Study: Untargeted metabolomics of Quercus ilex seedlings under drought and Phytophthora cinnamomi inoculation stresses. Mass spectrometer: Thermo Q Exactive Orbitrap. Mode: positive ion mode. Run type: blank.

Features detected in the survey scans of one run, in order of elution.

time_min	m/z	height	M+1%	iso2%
4.93	437.2350	7.8e5	20	-
4.93	446.2589	3.0e5	-	-
4.93	415.2530	4.9e5	-	-
4.97	217.1065	3.0e5	-	-
4.98	141.0023	2.7e5	-	-
4.99	210.1095	4.5e5	-	-
4.99	170.1172	6.9e5	-	-
4.99	188.1278	4.4e5	-	-
5.00	153.0544	5.6e5	-	-
5.01	266.9337	2.5e5	-	-
5.02	226.1409	3.4e5	-	-
5.02	217.1907	2.4e5	-	-
5.03	172.1328	9.0e5	-	-
5.03	194.1149	9.7e5	-	-
5.04	141.0024	2.9e5	-	-
5.05	197.0026	2.8e5	-	-
5.07	165.0754	2.5e5	-	-
5.08	236.1124	5.9e5	-	-
5.08	127.0751	3.8e5	-	-
5.09	159.0649	6.5e5	-	-
5.10	241.0678	8.7e5	-	-
5.10	149.0230	7.4e5	-	-
5.12	168.0076	1.6e6	-	-
5.12	127.0748	3.6e5	-	-
5.13	165.0755	2.3e5	-	-
5.14	153.0543	5.1e5	-	-
5.15	476.3058	1.5e6	22	-
5.15	481.2611	5.5e5	-	-
5.15	459.2791	3.4e5	-	-
5.16	490.2852	3.1e5	-	-
5.19	153.0543	5.2e5	-	-
5.19	107.0281	2.2e5	-	-
5.20	127.0750	3.4e5	-	-
5.21	160.9597	2.3e5	-	-
5.22	136.0755	2.3e5	-	-
5.23	127.0751	3.9e5	-	-
5.26	149.0230	7.8e5	-	-
5.26	239.0885	4.3e5	-	-
5.27	153.0544	6.0e5	-	-
5.27	185.0810	2.3e5	-	-
